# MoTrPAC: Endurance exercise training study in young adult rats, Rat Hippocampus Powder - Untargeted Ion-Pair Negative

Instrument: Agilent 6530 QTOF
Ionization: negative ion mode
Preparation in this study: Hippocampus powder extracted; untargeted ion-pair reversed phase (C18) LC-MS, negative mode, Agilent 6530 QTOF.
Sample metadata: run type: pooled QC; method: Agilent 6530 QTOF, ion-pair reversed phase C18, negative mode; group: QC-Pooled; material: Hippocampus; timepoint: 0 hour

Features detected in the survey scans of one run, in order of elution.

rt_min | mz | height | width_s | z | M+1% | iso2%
12.15 | 1185.308 | 1.1e3 | 6 | - | - | -
12.17 | 469.029 | 1.4e3 | 16 | - | - | -
12.19 | 387.025 | 1.7e3 | 8 | - | - | -
12.19 | 115.921 | 1.4e3 | 19 | - | - | -
12.19 | 711.996 | 1.2e3 | 12 | - | - | -
12.22 | 131.944 | 1.2e3 | 11 | - | - | -
12.24 | 463.012 | 3.3e3 | 12 | - | - | -
12.24 | 587.004 | 1.8e3 | 16 | - | - | -
12.24 | 589.978 | 1.5e3 | 19 | - | - | -
12.24 | 422.998 | 1.3e3 | 12 | - | - | -
12.24 | 629.992 | 1.2e3 | 8 | - | - | -
12.24 | 627.018 | 1.0e3 | 21 | - | - | -
12.25 | 545.016 | 2.1e3 | 11 | - | - | -
12.25 | 381.009 | 1.5e3 | 12 | - | - | -
12.25 | 538.998 | 1.5e3 | 10 | - | - | -
12.25 | 389.241 | 1.3e3 | 9 | - | - | -
12.25 | 671.981 | 1.2e3 | 15 | - | - | -
12.25 | 217.003 | 1.1e3 | 12 | - | - | -
12.25 | 299.006 | 9.7e2 | 14 | - | - | -
12.27 | 621.001 | 1.6e3 | 12 | - | - | -
12.27 | 547.990 | 1.2e3 | 13 | - | - | -
12.27 | 427.353 | 1.2e3 | 9 | - | - | -
12.27 | 662.992 | 1.2e3 | 12 | - | - | -
12.27 | 374.992 | 1.1e3 | 6 | - | - | -
12.29 | 465.987 | 1.9e3 | 13 | - | - | -
12.29 | 580.986 | 1.1e3 | 14 | - | - | -
12.29 | 703.003 | 1.0e3 | 5 | - | - | -
12.29 | 669.007 | 1.0e3 | 14 | 1 | 41 | -
12.29 | 395.881 | 1.0e3 | 18 | - | - | -
12.29 | 583.960 | 9.7e2 | 9 | - | - | -
12.30 | 430.328 | 1.5e3 | 14 | - | - | -
12.32 | 225.926 | 2.1e3 | 28 | - | - | -
12.32 | 505.000 | 2.0e3 | 12 | - | - | -
12.32 | 501.960 | 1.1e3 | 4 | - | - | -
12.32 | 592.954 | 1.1e3 | 9 | - | - | -
12.34 | 507.975 | 1.2e3 | 20 | - | - | -
12.34 | 456.996 | 1.0e3 | 15 | - | - | -
12.42 | 469.033 | 1.1e3 | 8 | - | - | -
12.44 | 505.005 | 1.0e3 | 14 | - | - | -
12.47 | 911.473 | 2.7e3 | 6 | 1 | 40 | -
12.48 | 414.261 | 2.1e3 | 9 | - | - | -
12.48 | 933.453 | 1.1e3 | 6 | - | - | -
12.48 | 924.128 | 1.1e3 | 10 | 1 | 39 | -
12.48 | 511.018 | 1.0e3 | 4 | - | - | -
12.57 | 294.982 | 1.6e3 | 5 | - | - | -
12.62 | 231.944 | 1.8e3 | 7 | - | - | -
12.65 | 484.376 | 1.3e3 | 8 | - | - | -
12.67 | 1062.016 | 2.5e3 | 6 | - | - | -
12.67 | 1034.991 | 2.0e3 | 5 | - | - | -
12.67 | 965.998 | 1.6e3 | 4 | - | - | -
12.67 | 141.017 | 1.1e3 | 14 | - | - | -
12.68 | 717.023 | 1.1e3 | 7 | - | - | -
12.68 | 633.034 | 1.0e3 | 8 | - | - | -
12.70 | 463.013 | 1.5e3 | 15 | - | - | -
12.70 | 115.921 | 1.2e3 | 32 | - | - | -
12.70 | 715.048 | 1.0e3 | 8 | - | - | -
12.72 | 617.024 | 1.1e3 | 18 | - | - | -
12.77 | 545.017 | 1.2e3 | 26 | - | - | -
12.82 | 699.042 | 1.3e3 | 24 | - | - | -
12.83 | 445.186 | 1.6e3 | 8 | - | - | -
12.83 | 593.021 | 1.1e3 | 6 | - | - | -
12.83 | 474.234 | 1.1e3 | 10 | - | - | -
12.85 | 575.025 | 1.2e3 | 12 | - | - | -
12.87 | 425.338 | 1.2e3 | 9 | - | - | -
12.87 | 707.039 | 1.0e3 | 8 | - | - | -
12.87 | 665.045 | 9.9e2 | 10 | - | - | -
12.88 | 601.035 | 1.2e3 | 10 | - | - | -
12.88 | 719.037 | 1.1e3 | 10 | - | - | -
12.88 | 781.047 | 9.9e2 | 10 | - | - | -
12.90 | 709.044 | 1.2e3 | 9 | - | - | -
12.90 | 749.054 | 1.2e3 | 17 | - | - | -
12.90 | 161.913 | 9.7e2 | 22 | - | - | -
12.92 | 709.030 | 1.5e3 | 17 | - | - | -
12.92 | 613.024 | 1.2e3 | 9 | - | - | -
12.92 | 953.034 | 1.0e3 | 7 | - | - | -
12.92 | 537.021 | 9.9e2 | 10 | - | - | -
12.93 | 677.026 | 1.4e3 | 12 | - | - | -
12.93 | 691.041 | 1.3e3 | 12 | - | - | -
12.93 | 679.036 | 1.2e3 | 6 | - | - | -
12.93 | 611.022 | 1.2e3 | 8 | - | - | -
12.93 | 671.039 | 1.1e3 | 10 | - | - | -
12.95 | 645.030 | 1.1e3 | 12 | - | - | -
12.95 | 629.023 | 1.0e3 | 13 | - | - | -
12.97 | 723.040 | 1.3e3 | 17 | - | - | -
12.97 | 707.025 | 1.2e3 | 11 | - | - | -
12.98 | 751.049 | 1.5e3 | 13 | - | - | -
12.98 | 619.028 | 1.3e3 | 6 | - | - | -
12.98 | 657.031 | 1.3e3 | 9 | - | - | -
12.98 | 511.020 | 1.2e3 | 27 | - | - | -
12.98 | 725.042 | 1.2e3 | 16 | - | - | -
12.98 | 677.043 | 1.1e3 | 7 | - | - | -
12.98 | 428.276 | 1.0e3 | 13 | - | - | -
13.00 | 558.328 | 2.9e3 | 6 | - | - | -
13.00 | 577.033 | 1.2e3 | 14 | - | - | -
13.00 | 841.049 | 1.1e3 | 10 | - | - | -
13.00 | 839.038 | 1.0e3 | 10 | - | - | -
13.02 | 705.037 | 1.7e3 | 10 | - | - | -
13.02 | 823.044 | 1.4e3 | 6 | - | - | -
13.02 | 555.353 | 1.4e3 | 7 | - | - | -
13.02 | 883.057 | 1.2e3 | 7 | - | - | -
